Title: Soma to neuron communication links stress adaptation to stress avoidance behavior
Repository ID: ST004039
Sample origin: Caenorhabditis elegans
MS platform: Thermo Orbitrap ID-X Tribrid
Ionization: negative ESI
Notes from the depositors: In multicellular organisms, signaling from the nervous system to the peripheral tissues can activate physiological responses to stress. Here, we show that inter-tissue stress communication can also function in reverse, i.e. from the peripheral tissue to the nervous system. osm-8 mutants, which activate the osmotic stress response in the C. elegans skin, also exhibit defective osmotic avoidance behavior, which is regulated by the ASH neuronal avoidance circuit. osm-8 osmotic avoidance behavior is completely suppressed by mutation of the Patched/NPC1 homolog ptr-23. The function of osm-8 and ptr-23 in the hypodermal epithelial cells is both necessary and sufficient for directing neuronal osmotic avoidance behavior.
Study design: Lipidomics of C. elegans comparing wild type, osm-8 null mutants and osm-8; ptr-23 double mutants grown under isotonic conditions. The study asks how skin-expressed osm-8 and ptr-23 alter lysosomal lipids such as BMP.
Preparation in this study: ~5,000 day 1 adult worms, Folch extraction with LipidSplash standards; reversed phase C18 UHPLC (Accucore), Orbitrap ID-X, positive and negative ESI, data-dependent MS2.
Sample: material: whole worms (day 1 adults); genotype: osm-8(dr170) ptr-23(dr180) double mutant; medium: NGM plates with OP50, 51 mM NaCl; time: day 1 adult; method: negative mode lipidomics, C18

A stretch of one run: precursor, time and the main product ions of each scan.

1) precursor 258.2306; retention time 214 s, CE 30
* 53.0711=39
* 87.0088=100
* 133.1876=36
* 151.5104=39
* 214.8886=51
* 217.5419=36

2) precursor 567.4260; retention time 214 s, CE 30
* 85.0370=8
* 269.2487=100
* 284.9731=13
* 413.4050=9
* 494.3268=55

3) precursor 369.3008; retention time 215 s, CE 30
* 59.0140=13
* 71.9226=6
* 89.9295=6
* 100.8703=6
* 128.1412=5
* 210.9062=5
* 301.2168=7
* 351.2910=18
* 369.3034=100

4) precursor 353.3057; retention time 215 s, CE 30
* 59.0140=100
* 91.0608=72
* 168.0963=79
* 203.1515=75
* 231.8202=81

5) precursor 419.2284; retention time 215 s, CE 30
* 57.0345=47
* 59.0138=100
* 113.0613=44
* 134.0305=36
* 199.9963=36
* 349.3726=32

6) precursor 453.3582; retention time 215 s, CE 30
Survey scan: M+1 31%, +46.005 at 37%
* 59.0138=65
* 61.9883=21
* 220.0565=21
* 221.0491=39
* 393.1802=50
* 424.5158=22
* 435.3495=23
* 453.3531=100

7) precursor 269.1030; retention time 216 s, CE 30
* 217.7772=100

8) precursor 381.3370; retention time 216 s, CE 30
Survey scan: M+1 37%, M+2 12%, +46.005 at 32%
* 63.5656=2
* 381.3392=100

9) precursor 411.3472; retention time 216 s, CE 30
* 59.0138=61
* 63.9694=44
* 86.8707=46
* 111.0300=54
* 393.3425=100

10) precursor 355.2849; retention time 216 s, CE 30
* 59.0138=27
* 203.7693=22
* 297.2445=27
* 337.2753=26
* 355.2812=100

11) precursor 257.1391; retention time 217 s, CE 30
* 54.9308=29
* 59.0136=46
* 73.0295=35
* 87.0089=29
* 153.0915=61
* 204.8343=30
* 213.1135=30
* 257.1416=100

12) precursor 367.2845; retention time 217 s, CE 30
* 59.9401=81
* 69.0956=73
* 87.8678=79
* 348.7666=100

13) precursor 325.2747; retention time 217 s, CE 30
* 123.0214=16
* 135.9028=17
* 325.2794=100

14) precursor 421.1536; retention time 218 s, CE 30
* 59.0137=100
* 72.0969=13
* 303.7086=15
* 361.1341=56

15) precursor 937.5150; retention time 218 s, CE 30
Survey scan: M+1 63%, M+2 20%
* 129.8421=4
* 183.8180=4
* 257.2275=22
* 301.2171=100
* 302.2206=7
* 369.1385=4
* 439.8035=4
* 937.5192=11

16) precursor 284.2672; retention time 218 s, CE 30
* 57.8129=9
* 59.0140=9
* 62.3558=8
* 65.6590=8
* 86.2132=9
* 88.4579=7
* 155.6859=8
* 284.2675=100

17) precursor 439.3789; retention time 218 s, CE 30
* 59.0139=32
* 275.1264=11
* 320.8797=12
* 379.3214=13
* 381.3364=21
* 395.2975=43
* 439.3838=100

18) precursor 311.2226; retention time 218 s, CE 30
* 80.9757=18
* 155.1614=19
* 223.2068=39
* 225.9066=19
* 282.2430=100
* 311.2217=66

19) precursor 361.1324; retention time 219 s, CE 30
* 59.0139=100
* 70.9167=27
* 101.0611=26
* 115.9087=32
* 177.1637=32
* 361.1349=96

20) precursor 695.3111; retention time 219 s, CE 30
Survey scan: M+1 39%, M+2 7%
* 75.2848=74
* 99.4005=81
* 111.3155=80
* 121.4985=92
* 323.3853=71
* 679.3737=100

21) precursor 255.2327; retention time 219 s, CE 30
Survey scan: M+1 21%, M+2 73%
* 255.1619=1
* 255.1974=10
* 255.2325=100
* 255.2591=2
* 255.3023=1

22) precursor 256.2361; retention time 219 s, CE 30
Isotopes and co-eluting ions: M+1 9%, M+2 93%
* 137.0609=3
* 256.2358=100

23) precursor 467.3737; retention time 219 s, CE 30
* 59.0138=5
* 196.0385=10
* 197.0417=3
* 269.2484=39
* 270.2143=3
* 270.2520=100
* 467.3763=34

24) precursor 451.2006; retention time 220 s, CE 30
* 59.0140=64
* 162.1085=47
* 166.8218=54
* 219.0507=100
* 391.1834=55
* 397.0906=44

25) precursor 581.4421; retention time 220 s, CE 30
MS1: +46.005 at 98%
* 87.0086=28
* 175.1899=25
* 254.1107=25
* 419.2640=29
* 581.4456=100

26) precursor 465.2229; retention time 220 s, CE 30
* 59.0139=27
* 88.0291=9
* 97.1259=9
* 114.9716=8
* 167.0734=8
* 206.9731=8
* 207.8378=8
* 229.2064=7
* 269.2484=100
* 301.2182=22
* 383.2227=16

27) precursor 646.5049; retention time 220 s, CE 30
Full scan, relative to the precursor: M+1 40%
* 97.0658=37
* 113.0247=39
* 153.0554=27
* 281.2476=27
* 301.2177=100
* 302.2213=95
* 629.1061=47

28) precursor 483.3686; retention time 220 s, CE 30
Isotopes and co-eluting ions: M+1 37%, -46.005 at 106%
* 59.0140=100
* 64.0431=36
* 83.0984=29
* 423.3876=84

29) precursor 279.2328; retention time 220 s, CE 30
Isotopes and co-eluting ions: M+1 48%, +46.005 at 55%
* 73.0286=6
* 83.8743=6
* 100.9146=7
* 172.8653=6
* 279.2328=100

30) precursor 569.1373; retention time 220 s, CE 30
* 235.1615=13
* 240.9111=14
* 269.2488=100
* 270.2542=23
* 284.9772=16
* 353.0392=42
* 357.7682=15
* 410.3518=15
* 493.1407=30
* 494.3206=33
* 495.3276=15
* 569.1363=73

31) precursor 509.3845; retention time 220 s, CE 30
* 59.0138=6
* 132.9390=5
* 152.1776=4
* 293.0713=12
* 425.0774=48
* 426.0768=7
* 434.0104=5
* 493.1393=100
* 494.1401=29

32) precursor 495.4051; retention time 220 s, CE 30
* 57.0347=17
* 59.0138=22
* 61.0680=14
* 61.9880=17
* 128.0908=14
* 270.2542=18
* 495.4087=100

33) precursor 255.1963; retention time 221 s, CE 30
* 87.0085=10
* 255.1981=100

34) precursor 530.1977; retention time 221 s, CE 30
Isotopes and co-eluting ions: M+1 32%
* 61.9884=100
* 114.9369=71
* 251.9212=69
* 257.1127=78

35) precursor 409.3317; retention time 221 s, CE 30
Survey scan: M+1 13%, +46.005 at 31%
* 54.4772=11
* 91.1884=10
* 232.8152=10
* 409.3354=100

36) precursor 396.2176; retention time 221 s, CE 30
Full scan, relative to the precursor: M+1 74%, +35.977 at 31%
* 395.3561=100
* 396.2182=55
* 396.3153=50
* 396.3583=87

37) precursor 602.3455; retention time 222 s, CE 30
* 70.5669=53
* 72.6503=42
* 144.4442=42
* 192.7647=43
* 202.3706=47
* 281.2496=100
* 290.4695=48

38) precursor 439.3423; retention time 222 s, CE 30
* 55.0776=52
* 59.0140=100
* 73.0296=65
* 177.2031=49
* 381.3406=86
* 395.2954=78

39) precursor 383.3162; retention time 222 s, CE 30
* 56.9800=13
* 59.0139=30
* 94.8966=16
* 257.2281=19
* 301.2174=66
* 339.2330=32
* 365.3088=17
* 383.3166=100

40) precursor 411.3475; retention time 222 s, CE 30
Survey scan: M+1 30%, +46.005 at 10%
* 59.0139=11
* 175.8479=4
* 286.8383=4
* 325.8135=5
* 411.3510=100

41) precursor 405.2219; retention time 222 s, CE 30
* 59.0139=25
* 76.9420=4
* 113.0600=5
* 205.9573=4
* 210.1113=4
* 282.2413=6
* 405.2216=100

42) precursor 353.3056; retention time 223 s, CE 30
* 79.8736=100
* 104.0723=86

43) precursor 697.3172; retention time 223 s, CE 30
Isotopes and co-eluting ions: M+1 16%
* 121.2985=82
* 126.7661=71
* 457.5461=77
* 516.9387=100

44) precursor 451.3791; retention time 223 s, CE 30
* 50.9174=11
* 87.9269=11
* 235.7723=11
* 433.3695=14
* 451.3820=100

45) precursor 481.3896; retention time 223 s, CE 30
* 155.8923=83
* 171.1213=100
* 240.8383=83
* 456.3060=87

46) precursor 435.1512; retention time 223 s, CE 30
* 50.1003=15
* 59.0140=37
* 385.9220=17
* 435.1497=100

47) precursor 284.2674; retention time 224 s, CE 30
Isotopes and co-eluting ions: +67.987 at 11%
* 59.0139=12
* 62.9989=9
* 284.2676=100

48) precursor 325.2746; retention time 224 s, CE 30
* 59.0064=10
* 138.9425=11
* 160.9766=10
* 281.2123=15
* 281.2493=17
* 325.2781=100

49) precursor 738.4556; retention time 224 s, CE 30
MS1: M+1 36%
* 100.0231=6
* 101.9746=7
* 115.0399=100
* 266.9862=31
* 281.2483=46
* 286.9923=13
* 391.0034=7
* 506.3264=14
* 604.3560=9
* 664.4233=22

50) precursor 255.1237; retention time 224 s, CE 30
* 255.1988=6
* 255.2327=100

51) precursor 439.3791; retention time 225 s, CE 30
* 59.0139=18
* 257.9345=11
* 290.1147=11
* 302.9207=12
* 379.3195=10
* 381.3383=13
* 395.2990=14
* 439.3844=100

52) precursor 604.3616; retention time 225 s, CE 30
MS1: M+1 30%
* 79.0022=17
* 122.9744=17
* 143.0601=17
* 143.0713=100
* 281.2491=34
* 315.2267=19
* 564.4803=19

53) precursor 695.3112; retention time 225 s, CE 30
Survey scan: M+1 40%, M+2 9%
* 78.9589=1
* 205.1600=1
* 427.1888=1
* 653.3020=3
* 695.3118=100

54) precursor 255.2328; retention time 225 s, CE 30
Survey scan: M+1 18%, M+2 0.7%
* 255.1228=1
* 255.1623=1
* 255.1992=5
* 255.2327=100

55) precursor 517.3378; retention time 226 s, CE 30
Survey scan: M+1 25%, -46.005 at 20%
* 59.0138=100
* 104.8478=10
* 320.1364=9
* 367.7268=10

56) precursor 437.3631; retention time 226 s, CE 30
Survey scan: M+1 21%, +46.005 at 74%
* 59.0138=26
* 61.9884=12
* 142.0791=13
* 352.0770=11
* 395.3526=13
* 437.3678=100

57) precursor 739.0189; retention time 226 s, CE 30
* 115.0403=100
* 266.9873=52
* 281.2492=37
* 286.9908=15
* 295.2639=18
* 334.1171=14
* 355.0073=17
* 391.0040=24
* 394.3717=16
* 466.5643=17
* 656.6007=18

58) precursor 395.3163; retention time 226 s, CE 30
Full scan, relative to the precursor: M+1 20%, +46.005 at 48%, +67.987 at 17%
* 59.0140=84
* 71.0620=90
* 222.2815=100
* 358.4109=87

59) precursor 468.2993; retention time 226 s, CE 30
* 59.0139=100
* 134.9245=39
* 297.2432=32
* 454.7275=35

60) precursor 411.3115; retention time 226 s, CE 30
* 59.0140=50
* 164.7972=31
* 289.7990=29
* 393.3391=100

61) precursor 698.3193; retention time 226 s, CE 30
* 83.9322=9
* 111.8718=11
* 142.0929=10
* 146.9605=11
* 698.3156=100

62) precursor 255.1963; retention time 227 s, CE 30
* 255.1613=1
* 255.1997=5
* 255.2328=100

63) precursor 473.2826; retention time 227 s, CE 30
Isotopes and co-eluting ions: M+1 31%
* 59.0137=9
* 87.0087=4
* 96.8694=3
* 333.8990=4
* 374.1819=3
* 473.2825=100

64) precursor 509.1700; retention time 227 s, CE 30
* 59.0140=26
* 76.0617=11
* 83.9629=11
* 348.7037=11
* 406.4520=14
* 425.0767=49
* 447.4266=12
* 493.1387=100
* 509.1731=25

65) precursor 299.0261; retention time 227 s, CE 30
* 59.0138=34
* 87.0089=28
* 217.0047=21
* 236.9673=14
* 253.2532=32
* 282.9948=32
* 299.0269=100

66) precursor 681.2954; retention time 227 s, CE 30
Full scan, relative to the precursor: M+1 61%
* 89.0242=38
* 103.0399=100
* 648.9388=41
* 681.2961=48

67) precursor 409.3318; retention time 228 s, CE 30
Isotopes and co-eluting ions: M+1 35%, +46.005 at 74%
* 136.1732=12
* 365.3450=18
* 401.9038=13
* 409.3289=100

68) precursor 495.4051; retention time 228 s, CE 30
* 59.0139=21
* 228.8573=12
* 290.7614=15
* 312.7163=13
* 432.9049=13
* 477.3956=18
* 495.4062=100

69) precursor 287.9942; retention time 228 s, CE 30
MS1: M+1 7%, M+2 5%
* 59.0138=100
* 185.9634=5
* 203.9738=13
* 227.9744=10

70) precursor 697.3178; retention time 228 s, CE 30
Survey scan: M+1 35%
* 102.1085=81
* 129.8939=89
* 351.8441=93
* 448.3963=92
* 622.2604=100
* 634.3800=83

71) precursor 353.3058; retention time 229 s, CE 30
* 52.4460=9
* 79.8605=9
* 86.2528=8
* 89.7750=9
* 183.1234=8
* 232.6880=9
* 353.3109=100

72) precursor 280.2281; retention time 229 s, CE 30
* 127.0783=91
* 133.4535=88
* 177.2596=100

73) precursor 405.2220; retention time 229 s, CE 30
* 50.9203=26
* 59.0139=100
* 73.0294=31
* 323.0215=32

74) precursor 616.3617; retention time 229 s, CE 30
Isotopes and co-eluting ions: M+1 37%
* 83.0505=100
* 350.1558=78
* 422.0425=78
* 441.1549=77

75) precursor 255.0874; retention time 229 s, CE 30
* 255.1234=1
* 255.1625=1
* 255.1998=5
* 255.2328=100
* 255.3037=1

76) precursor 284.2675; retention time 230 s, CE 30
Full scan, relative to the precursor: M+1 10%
* 59.0139=12
* 65.0827=9
* 284.2670=100

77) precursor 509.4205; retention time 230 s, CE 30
* 91.9631=8
* 149.8451=8
* 271.7817=7
* 293.0710=15
* 425.0758=40
* 491.4153=9
* 493.1391=100
* 494.1406=23
* 509.4244=73

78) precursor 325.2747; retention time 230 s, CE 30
* 111.8807=12
* 129.9713=12
* 325.2776=100

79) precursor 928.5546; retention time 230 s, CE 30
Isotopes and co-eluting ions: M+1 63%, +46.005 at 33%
* 110.8957=15
* 168.0434=19
* 279.2336=42
* 280.2363=14
* 281.2493=100
* 854.5180=43

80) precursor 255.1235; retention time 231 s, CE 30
* 255.1611=1
* 255.1993=5
* 255.2327=100

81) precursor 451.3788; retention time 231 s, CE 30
* 52.8653=8
* 77.3618=10
* 80.3311=11
* 405.1820=10
* 451.3839=100

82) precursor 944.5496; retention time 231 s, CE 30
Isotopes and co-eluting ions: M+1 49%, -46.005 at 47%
* 281.2491=100
* 804.2654=34

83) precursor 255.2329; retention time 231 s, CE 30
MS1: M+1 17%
* 255.1615=1
* 255.1998=5
* 255.2328=100
* 255.2872=1
* 255.3031=1

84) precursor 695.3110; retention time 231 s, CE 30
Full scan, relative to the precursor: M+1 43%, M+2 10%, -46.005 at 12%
* 88.4098=14
* 133.5700=13
* 158.1597=17
* 265.2234=16
* 695.3108=100

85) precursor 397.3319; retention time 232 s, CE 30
* 59.0139=97
* 133.1451=54
* 199.0879=53
* 339.2912=100
* 345.2154=65

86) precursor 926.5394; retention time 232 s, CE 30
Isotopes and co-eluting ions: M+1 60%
* 124.7566=24
* 182.6373=23
* 224.0702=34
* 279.2332=100
* 281.2480=38
* 351.6392=23

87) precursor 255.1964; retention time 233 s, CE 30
* 255.1614=1
* 255.2002=4
* 255.2328=100

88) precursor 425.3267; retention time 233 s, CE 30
* 100.9128=23
* 233.2968=26
* 235.0454=27
* 425.3230=100

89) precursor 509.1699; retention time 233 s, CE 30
* 59.0139=6
* 79.9909=6
* 210.0862=6
* 246.9336=6
* 293.0692=11
* 425.0794=45
* 491.4075=7
* 493.1396=100
* 509.1707=20

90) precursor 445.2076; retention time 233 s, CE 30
* 59.0138=100
* 60.0669=19
* 87.0089=23
* 114.0574=19

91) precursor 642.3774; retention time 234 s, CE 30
* 83.0505=38
* 137.0974=37
* 181.0869=75
* 281.2507=81
* 284.9749=54
* 353.0395=100
